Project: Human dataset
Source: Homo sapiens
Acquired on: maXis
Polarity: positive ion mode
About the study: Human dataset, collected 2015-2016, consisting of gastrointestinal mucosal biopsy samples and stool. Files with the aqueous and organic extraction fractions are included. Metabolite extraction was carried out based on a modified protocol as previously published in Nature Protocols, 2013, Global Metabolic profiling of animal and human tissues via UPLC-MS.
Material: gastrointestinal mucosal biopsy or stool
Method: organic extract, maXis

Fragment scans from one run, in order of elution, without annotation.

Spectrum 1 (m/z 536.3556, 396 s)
{"mz_array": [184.0679, 104.1035, 536.3553, 124.9962, 518.3442, 185.0702, 353.2926, 258.1026], "intensity_array": [100, 21, 20, 9, 6, 5, 4, 3]}

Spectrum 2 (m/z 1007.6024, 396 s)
{"mz_array": [341.2960, 342.2981, 482.3106, 483.3105, 339.2781, 343.3012], "intensity_array": [100, 26, 18, 6, 3, 3]}

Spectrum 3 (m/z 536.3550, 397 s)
{"mz_array": [184.0676, 104.1033, 536.3536, 124.9955, 185.0697, 518.3430, 353.2926, 258.1025], "intensity_array": [100, 16, 13, 6, 5, 4, 4, 3]}

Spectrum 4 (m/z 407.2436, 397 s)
{"mz_array": [169.0208, 112.9959, 184.0692, 264.2620, 265.2646, 405.2827, 46.0467, 240.0897, 144.0682, 248.2020, 263.1354, 256.0800, 47.9256, 341.1678, 127.1060, 163.0082, 175.9673, 185.0412], "intensity_array": [100, 66, 13, 6, 5, 5, 4, 4, 4, 3, 3, 3, 3, 3, 3, 3, 3, 3]}

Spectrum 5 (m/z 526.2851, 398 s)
{"mz_array": [184.0630, 341.2860, 342.2886, 155.0012, 354.2799, 185.0666, 173.0109, 98.9780, 124.9926], "intensity_array": [100, 58, 10, 10, 7, 7, 5, 5, 5]}

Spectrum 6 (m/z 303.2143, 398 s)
{"mz_array": [136.9230, 145.0935, 105.0631, 131.0777, 303.2149, 119.0772, 154.9328, 147.1077, 201.1127, 141.0619, 129.0645, 107.0772, 117.0634, 133.0914, 159.1102, 121.0924, 169.0897, 163.1391], "intensity_array": [100, 91, 86, 61, 60, 59, 52, 46, 43, 37, 35, 35, 35, 33, 33, 31, 30, 29]}

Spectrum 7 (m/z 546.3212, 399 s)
{"mz_array": [184.0629, 341.2849, 146.9730, 487.2497, 461.2359, 104.0996, 342.2873, 477.2000, 124.9903, 546.3196, 207.9867, 530.3207, 185.0649, 443.2298, 285.2614, 136.9210, 228.9655, 154.9345], "intensity_array": [100, 54, 41, 34, 18, 14, 14, 10, 10, 10, 8, 8, 7, 7, 7, 6, 5, 5]}

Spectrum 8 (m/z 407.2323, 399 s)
{"mz_array": [169.0165, 112.9939, 184.0607, 264.2522, 301.1726, 184.1099, 331.1352, 196.9458, 240.9925, 368.3623, 391.1674, 123.1073, 141.0643, 192.9454, 317.1434, 286.1455, 333.9915, 94.9824], "intensity_array": [100, 68, 36, 15, 12, 11, 10, 10, 10, 10, 10, 10, 10, 10, 10, 10, 10, 9]}

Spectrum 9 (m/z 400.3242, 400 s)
{"mz_array": [400.3246, 144.0936, 341.2531, 117.9524, 257.2355, 321.1945, 339.2053, 283.2525, 166.0605, 135.0709, 252.9591, 322.1965, 126.9607, 104.1000, 184.0617, 342.2617, 109.0949, 243.1017], "intensity_array": [100, 27, 26, 22, 22, 17, 15, 13, 11, 11, 11, 11, 10, 10, 10, 9, 9, 9]}

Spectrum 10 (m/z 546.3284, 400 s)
{"mz_array": [184.0660, 146.9757, 341.2913, 461.2441, 488.2646, 104.1014, 487.2579, 546.3262, 477.2073, 113.0906, 163.1395, 285.2614, 247.1954, 189.9732, 486.2414, 462.2432, 396.1733, 485.2397], "intensity_array": [100, 72, 68, 39, 34, 30, 28, 28, 20, 19, 19, 19, 18, 16, 16, 16, 14, 14]}

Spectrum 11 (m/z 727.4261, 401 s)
{"mz_array": [727.4273, 184.0656, 341.2895, 339.2726, 248.1984, 162.0952, 342.0981, 186.0702, 504.3222, 524.2875, 247.1935, 235.1989, 121.0969, 235.1013, 236.0807, 291.2240, 335.2431, 631.2694], "intensity_array": [100, 18, 3, 2, 2, 2, 2, 2, 1, 1, 1, 1, 1, 1, 1, 1, 1, 1]}

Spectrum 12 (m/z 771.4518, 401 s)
{"mz_array": [771.4523, 184.0649, 629.5184, 511.3386, 630.5221, 341.2891, 627.5090, 512.3438, 509.3251, 342.2923, 631.5303, 419.1665, 146.9765, 628.5138, 125.0542, 247.1949, 171.0582, 478.3259], "intensity_array": [100, 29, 13, 11, 8, 7, 5, 4, 4, 4, 3, 3, 3, 3, 2, 2, 2, 2]}
